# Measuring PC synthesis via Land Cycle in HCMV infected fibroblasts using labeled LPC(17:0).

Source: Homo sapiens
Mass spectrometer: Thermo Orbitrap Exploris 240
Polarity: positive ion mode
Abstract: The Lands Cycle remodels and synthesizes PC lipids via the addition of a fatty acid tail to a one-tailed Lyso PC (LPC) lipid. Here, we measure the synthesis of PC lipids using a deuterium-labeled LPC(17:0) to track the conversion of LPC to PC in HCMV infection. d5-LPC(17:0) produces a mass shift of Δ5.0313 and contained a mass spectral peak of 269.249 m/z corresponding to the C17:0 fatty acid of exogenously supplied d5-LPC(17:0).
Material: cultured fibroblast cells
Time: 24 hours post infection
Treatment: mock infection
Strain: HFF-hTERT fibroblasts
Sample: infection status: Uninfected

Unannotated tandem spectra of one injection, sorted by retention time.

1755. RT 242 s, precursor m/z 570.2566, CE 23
70.0870 4%
88.9173 4%
127.0371 3%
184.0733 42%
200.9148 4%
206.2189 4%
411.8912 3%
460.0591 4%
570.2554 100%

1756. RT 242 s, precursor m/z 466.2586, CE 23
63.9680 84%
98.8693 100%
99.9431 94%
107.9102 87%
136.9634 88%

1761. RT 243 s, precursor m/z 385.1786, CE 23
91.0543 8%
93.0700 10%
95.0856 9%
228.9724 6%
246.1241 7%
253.2780 6%
367.1587 6%
385.1785 100%

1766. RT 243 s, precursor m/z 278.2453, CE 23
54.1470 27%
74.1978 22%
103.1349 24%
119.7646 23%
182.2412 23%
224.5076 26%
242.5400 29%
278.2457 100%

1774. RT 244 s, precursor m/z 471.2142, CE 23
76.0012 13%
115.9395 12%
171.7975 13%
347.2722 13%
471.2094 100%

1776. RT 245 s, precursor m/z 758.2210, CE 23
149.0452 13%
202.0892 9%
221.0848 12%
225.0429 10%
239.0952 21%
281.0512 35%
299.0616 100%
299.0821 10%
341.0180 15%
355.0700 41%
359.0280 44%
415.0371 47%
429.0891 68%
503.1080 61%

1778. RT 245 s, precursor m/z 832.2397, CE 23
95.0573 7%
198.8846 8%
221.0839 9%
228.9668 10%
239.0944 17%
243.0066 8%
249.7666 8%
281.0504 13%
299.0623 27%
305.6986 8%
355.0700 100%
415.0376 17%
429.0882 15%
786.0740 8%

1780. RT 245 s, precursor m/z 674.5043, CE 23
89.0598 100%
96.8610 64%
117.0911 81%
192.1371 71%
358.2744 74%
495.8158 78%
671.5593 71%

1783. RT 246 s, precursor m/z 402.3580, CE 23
54.0661 4%
155.0216 3%
283.2629 37%
353.6579 3%
402.3578 100%

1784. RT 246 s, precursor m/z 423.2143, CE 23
74.1020 4%
104.0987 3%
351.2762 4%
357.7761 4%
417.1493 4%
423.2141 100%

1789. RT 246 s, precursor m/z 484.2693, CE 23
68.9942 17%
228.9738 17%
276.0113 16%
484.2750 100%

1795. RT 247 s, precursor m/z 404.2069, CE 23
124.9376 54%
184.1788 53%
202.0895 100%
228.9710 71%
259.0943 50%

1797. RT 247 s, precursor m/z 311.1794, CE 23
64.9541 58%
73.0389 58%
107.8998 51%
110.8763 62%
112.0604 50%
116.9485 53%
202.0894 100%
228.9646 90%
287.2934 73%

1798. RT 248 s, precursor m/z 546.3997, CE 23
167.9798 82%
184.0734 99%
185.0767 53%
189.0159 44%
219.2802 39%
255.8185 40%
282.1721 42%
424.2628 43%
463.9308 41%
485.2027 100%
503.2140 55%
529.3732 49%

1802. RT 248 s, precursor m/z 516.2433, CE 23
62.9631 4%
66.9839 5%
79.9043 5%
82.0759 5%
88.9641 5%
107.9665 5%
126.8327 5%
166.1725 4%
275.2516 4%
372.9210 6%
457.2307 7%
516.2432 100%

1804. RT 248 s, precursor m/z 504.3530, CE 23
55.9950 14%
84.0907 15%
97.0425 14%
97.9920 16%
100.8812 13%
127.9039 15%
133.0439 13%
201.8060 17%
202.0780 100%
228.1506 14%
314.9761 13%
416.0372 23%
445.0087 15%

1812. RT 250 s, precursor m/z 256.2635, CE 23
202.0779 1%
256.2633 100%

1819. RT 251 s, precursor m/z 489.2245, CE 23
101.8821 3%
118.0866 3%
202.0777 21%
261.8150 3%
313.3448 3%
332.3965 3%
419.9910 3%
466.2662 3%
489.2254 100%

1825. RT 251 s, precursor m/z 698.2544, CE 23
113.8514 62%
147.0319 58%
159.1130 64%
228.9609 100%
260.8307 64%
289.0834 61%
320.1876 63%
343.3914 56%
354.6916 56%
369.1217 74%
409.9054 56%
457.5070 58%
590.3773 67%
612.1450 58%

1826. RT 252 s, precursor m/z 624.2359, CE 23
137.1575 66%
184.0736 100%
204.0163 72%
324.0998 84%
342.9550 77%
554.8032 76%
563.1497 86%
577.6961 86%

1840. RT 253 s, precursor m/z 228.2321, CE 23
95.9763 1%
228.2321 100%

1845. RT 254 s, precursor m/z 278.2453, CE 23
83.1189 21%
86.8830 31%
107.9350 26%
188.8706 24%
278.2455 100%

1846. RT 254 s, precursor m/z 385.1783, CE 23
67.0544 7%
69.0699 5%
74.9240 6%
81.0701 11%
91.0545 9%
93.0700 6%
95.0856 5%
107.0855 8%
119.0856 7%
179.2325 5%
305.9396 5%
327.2190 5%
328.1529 5%
385.1780 100%

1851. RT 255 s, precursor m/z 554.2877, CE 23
73.9305 9%
81.9472 9%
111.9483 9%
129.8765 10%
175.9064 9%
197.8430 9%
228.9655 11%
413.2693 100%
418.9207 9%
511.2314 9%

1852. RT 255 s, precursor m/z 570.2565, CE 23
116.0014 2%
119.0906 2%
129.9877 2%
133.0857 4%
176.8456 2%
184.0732 19%
371.2277 4%
509.2016 6%
570.2561 100%

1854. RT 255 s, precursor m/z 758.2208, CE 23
149.0450 12%
167.0560 8%
221.0844 17%
225.0432 9%
239.0952 16%
281.0509 27%
299.0616 100%
341.0185 11%
355.0699 31%
359.0274 29%
415.0365 34%
429.0887 60%
503.1068 51%
758.2187 7%

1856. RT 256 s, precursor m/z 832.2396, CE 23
221.0848 25%
228.9646 9%
239.0953 13%
268.9148 7%
271.2742 8%
281.0515 15%
299.0623 26%
355.0699 100%
359.0274 8%
415.0370 13%
429.0889 17%
480.4431 8%
503.1068 9%
803.3242 7%

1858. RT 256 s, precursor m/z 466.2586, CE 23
67.0917 100%
71.9565 100%
88.9781 98%

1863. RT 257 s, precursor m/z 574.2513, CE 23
63.0210 2%
70.0540 2%
123.9327 2%
133.0852 2%
167.9796 2%
184.0731 6%
202.0896 4%
204.9732 2%
322.2545 2%
438.4976 2%
463.2209 11%
506.2642 2%
528.2460 14%
574.2505 100%

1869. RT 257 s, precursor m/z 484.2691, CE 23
55.9756 10%
78.0388 10%
119.0289 9%
133.0807 10%
327.0836 10%
484.2753 100%

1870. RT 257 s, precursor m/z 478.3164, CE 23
68.2751 87%
73.5488 100%
142.1232 94%
161.5157 97%
166.7785 91%
166.9379 91%
201.3965 87%
203.5268 99%

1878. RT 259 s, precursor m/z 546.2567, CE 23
65.9736 1%
146.1781 1%
167.9793 3%
184.0734 5%
202.0896 3%
216.0649 2%
366.1261 2%
485.2038 3%
500.8721 1%
512.3458 1%
529.3734 2%
546.2560 100%

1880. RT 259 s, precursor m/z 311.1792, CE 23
52.0664 89%
68.8901 89%
281.9050 100%
290.9341 100%

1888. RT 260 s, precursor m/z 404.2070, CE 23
53.9340 100%
64.0876 79%
108.9068 85%
178.8217 82%

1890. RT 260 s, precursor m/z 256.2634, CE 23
256.2631 100%

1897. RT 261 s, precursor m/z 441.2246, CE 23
416.0758 2%
441.2242 100%

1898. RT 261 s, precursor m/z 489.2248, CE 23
64.0403 3%
126.8914 3%
202.0896 5%
254.9829 3%
275.9569 3%
418.9964 3%
489.2255 100%

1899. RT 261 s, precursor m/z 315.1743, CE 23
54.0257 100%
73.0990 96%
91.9411 84%
99.9504 97%

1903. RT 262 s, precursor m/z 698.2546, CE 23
91.8627 71%
103.0037 71%
123.8585 79%
169.9669 74%
170.0005 79%
171.9252 73%
184.0732 86%
221.0845 79%
231.1091 75%
271.9871 87%
347.1223 84%
511.8574 79%
584.7680 77%
694.7630 100%

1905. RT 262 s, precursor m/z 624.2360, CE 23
70.0785 27%
134.9677 30%
147.0159 30%
159.0894 33%
184.0733 100%
228.9699 46%
230.9580 34%
305.9684 34%
497.3892 31%

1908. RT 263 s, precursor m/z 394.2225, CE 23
53.5391 100%
66.3928 93%
81.0740 80%
81.9858 87%
123.3559 93%
123.7608 83%
127.7813 86%
133.3491 89%
161.3323 89%
192.8573 87%
214.3755 100%
338.6084 94%
361.6141 87%

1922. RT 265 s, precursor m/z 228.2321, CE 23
228.0656 1%
228.2320 100%

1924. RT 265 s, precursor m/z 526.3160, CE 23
64.0641 15%
76.9301 14%
122.0763 13%
133.0862 24%
164.0089 26%
199.1101 14%
250.1680 16%
327.2008 28%
383.0273 15%
385.2735 100%
398.7117 16%
483.2471 61%
509.4059 19%

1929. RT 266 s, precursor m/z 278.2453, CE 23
132.8671 11%
141.8590 13%
145.0703 13%
191.2032 11%
202.0777 83%
203.0811 12%
228.9611 13%
278.2457 100%

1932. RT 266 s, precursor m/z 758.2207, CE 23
149.0455 9%
202.0779 23%
221.0852 9%
225.0435 9%
239.0954 19%
281.0511 40%
295.1038 11%
299.0617 100%
341.0179 9%
355.0700 43%
359.0294 33%
415.0366 51%
429.0890 58%
503.1085 51%

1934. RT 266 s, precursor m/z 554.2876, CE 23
79.0477 8%
228.9649 21%
271.1728 10%
280.8277 7%
413.2685 100%
475.9154 8%
511.2326 12%

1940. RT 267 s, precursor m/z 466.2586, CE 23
189.1254 93%
228.9604 81%
229.7780 90%
286.0328 85%
300.8233 87%
329.2604 100%
391.6689 87%

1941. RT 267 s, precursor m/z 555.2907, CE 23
142.8274 38%
184.7935 32%
194.9659 35%
266.1432 34%
306.7512 34%
312.2690 32%
326.2158 31%
414.2719 100%

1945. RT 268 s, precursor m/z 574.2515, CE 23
67.9384 2%
109.9897 2%
184.0730 6%
194.9121 2%
198.0667 2%
263.8824 2%
330.9008 2%
390.8233 2%
391.2650 2%
458.5495 2%
463.2215 8%
506.2628 3%
528.2450 10%
574.2506 100%

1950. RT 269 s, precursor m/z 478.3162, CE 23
80.9661 90%
176.0573 94%
200.9696 100%
201.0697 100%
348.2748 100%

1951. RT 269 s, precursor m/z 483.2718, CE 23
70.0082 2%
88.9034 2%
214.0840 2%
224.8165 3%
228.9644 5%
316.0765 3%
333.1606 3%
483.2713 100%

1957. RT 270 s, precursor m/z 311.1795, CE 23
106.9977 88%
116.8758 78%
123.8452 77%
143.0791 82%
228.9647 100%

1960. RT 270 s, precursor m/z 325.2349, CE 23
54.9644 2%
54.9950 2%
56.9758 3%
60.0033 2%
103.1200 3%
142.0389 3%
199.8309 2%
203.7621 3%
216.1650 3%
325.2349 100%

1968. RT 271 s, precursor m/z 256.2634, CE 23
256.2631 100%

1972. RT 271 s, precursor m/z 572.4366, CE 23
70.0225 3%
78.9334 2%
89.0597 4%
91.0146 2%
133.0856 5%
177.1124 3%
177.1428 2%
184.0733 100%
359.8820 2%
511.9110 3%
555.4102 3%

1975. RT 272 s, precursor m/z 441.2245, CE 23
78.9700 1%
164.8536 2%
172.1333 1%
441.2245 100%

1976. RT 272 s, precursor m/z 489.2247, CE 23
171.1274 3%
227.7935 2%
228.9695 4%
354.6948 3%
400.9861 4%
404.6976 3%
434.1794 3%
489.2251 100%

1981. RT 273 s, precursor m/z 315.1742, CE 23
62.0423 87%
71.8759 89%
100.8965 89%
150.9167 99%
289.9296 100%

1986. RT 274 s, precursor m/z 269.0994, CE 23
269.0991 100%

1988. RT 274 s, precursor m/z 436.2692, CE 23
50.9710 47%
107.1344 43%
110.1143 47%
156.0647 44%
202.0895 100%
205.7758 45%
337.0583 42%

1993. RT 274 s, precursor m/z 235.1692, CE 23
56.9870 1%
70.0657 1%
78.0702 1%
107.0978 1%
131.0168 1%
135.0805 1%
141.9566 1%
144.8417 1%
174.8519 1%
179.1069 2%
235.1692 100%

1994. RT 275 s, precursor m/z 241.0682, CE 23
72.9146 12%
76.1059 13%
119.1462 13%
228.9665 24%
241.0683 100%

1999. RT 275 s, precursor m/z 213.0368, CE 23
55.9487 79%
70.9052 100%
162.1609 82%

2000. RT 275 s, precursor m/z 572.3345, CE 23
72.8997 5%
89.0598 13%
133.0864 9%
136.9500 4%
177.1121 6%
184.0733 100%
202.0895 8%
221.1385 6%
228.9635 6%
415.2534 5%
503.6905 5%
537.8918 5%
555.4108 8%
572.3364 17%

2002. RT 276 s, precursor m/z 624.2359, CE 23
89.1084 13%
97.0875 14%
184.0730 100%
403.2650 15%
594.4686 16%

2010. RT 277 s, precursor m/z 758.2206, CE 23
149.0451 11%
167.0556 11%
221.0848 14%
228.9686 6%
239.0952 18%
281.0510 33%
299.0614 100%
341.0173 9%
355.0694 53%
359.0284 34%
369.1237 7%
415.0365 40%
429.0886 70%
503.1074 53%

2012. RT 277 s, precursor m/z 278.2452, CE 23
262.7539 12%
278.2447 100%

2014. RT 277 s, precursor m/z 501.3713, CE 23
104.1069 43%
164.0084 20%
184.0732 53%
433.9748 10%
459.2477 54%
477.3964 8%
483.3596 12%
501.3653 100%

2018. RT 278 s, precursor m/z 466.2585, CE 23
64.9885 52%
106.0545 66%
111.9888 57%
201.1006 60%
202.0896 100%
213.0264 59%
228.9700 80%
272.0222 67%
331.6772 56%
386.7092 54%

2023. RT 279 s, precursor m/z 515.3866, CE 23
184.0732 100%
497.3735 3%
515.3862 16%

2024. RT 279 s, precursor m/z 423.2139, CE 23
133.0751 2%
228.9688 4%
231.7757 2%
423.2138 100%

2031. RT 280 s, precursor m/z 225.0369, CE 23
55.9521 84%
79.8927 100%
148.1689 87%

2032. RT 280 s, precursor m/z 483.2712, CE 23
52.9427 83%
86.0369 85%
220.7573 75%
292.2400 83%
353.1855 85%
367.4136 89%
408.3597 98%
467.3549 100%

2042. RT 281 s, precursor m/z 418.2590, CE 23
53.5935 100%
57.1721 81%
57.5154 86%
89.6461 95%
105.2210 88%
111.0497 94%
131.3372 90%
308.3640 92%

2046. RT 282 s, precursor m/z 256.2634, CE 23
256.2629 100%

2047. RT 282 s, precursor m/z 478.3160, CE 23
184.0222 80%
253.9081 92%
301.2692 86%
309.7689 88%
332.3200 100%
338.6877 85%
405.8900 82%
433.6985 94%

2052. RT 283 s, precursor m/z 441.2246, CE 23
228.9701 2%
288.8537 1%
318.1884 1%
441.2246 100%

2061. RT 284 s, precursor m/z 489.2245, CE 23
67.0288 2%
83.9292 2%
88.9781 3%
170.9165 2%
202.0893 5%
215.2482 2%
245.3013 2%
377.1885 2%
412.8662 2%
418.9451 2%
489.2250 100%

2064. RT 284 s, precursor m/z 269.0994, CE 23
269.0991 100%

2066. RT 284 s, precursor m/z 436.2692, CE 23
202.0895 100%
228.9636 79%
279.8278 51%
316.1302 45%
325.6702 55%
333.9030 55%
364.8547 50%
381.8254 64%

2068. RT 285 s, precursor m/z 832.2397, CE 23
133.0862 9%
221.0852 14%
239.0948 13%
281.0521 13%
299.0628 27%
320.9633 8%
340.3076 7%
355.0698 100%
355.0923 10%
359.0302 8%
415.0379 16%
429.0910 10%
437.6732 7%
503.1083 14%

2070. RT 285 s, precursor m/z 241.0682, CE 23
70.9435 18%
134.8407 18%
157.0878 18%
164.9670 21%
187.9452 22%
241.0681 100%

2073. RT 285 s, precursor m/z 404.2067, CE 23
56.9294 63%
112.0683 67%
228.9623 100%
300.8704 65%

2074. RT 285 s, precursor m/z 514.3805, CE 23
104.1069 3%
184.0733 100%
514.3816 7%

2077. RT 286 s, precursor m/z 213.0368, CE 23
50.9153 88%
96.0818 64%
136.0644 61%
202.0894 100%

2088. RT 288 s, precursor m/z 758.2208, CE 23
149.0450 8%
202.0894 8%
221.0852 13%
225.0439 12%
239.0951 19%
281.0509 39%
299.0617 100%
299.0819 7%
341.0186 10%
355.0703 46%
359.0281 38%
415.0370 42%
429.0887 56%
503.1068 53%

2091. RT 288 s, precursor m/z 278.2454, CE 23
111.0344 10%
111.8469 11%
228.9678 15%
230.2929 12%
278.2455 100%

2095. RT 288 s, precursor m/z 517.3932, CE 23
104.1070 31%
105.1103 10%
105.1143 2%
137.0289 1%
184.0732 38%
185.0767 14%
186.0780 11%
228.9688 2%
261.1270 1%
308.9398 1%
356.6598 1%
456.2526 3%
499.3813 14%
517.3920 100%

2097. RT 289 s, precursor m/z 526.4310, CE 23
83.0141 11%
104.1069 61%
137.1755 11%
139.0648 10%
166.1216 11%
184.0733 100%
209.2362 11%
290.7192 12%
509.3755 20%

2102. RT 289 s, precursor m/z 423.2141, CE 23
86.9994 2%
88.9780 2%
91.1132 2%
110.0830 2%
125.0501 2%
221.1933 2%
228.9684 2%
423.2140 100%

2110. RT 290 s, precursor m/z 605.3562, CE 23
104.1072 46%
178.8087 21%
202.0895 39%
255.0173 19%
267.1131 28%
290.0518 22%
299.2723 21%
395.7724 22%
456.2524 24%
537.3688 68%
605.3472 100%
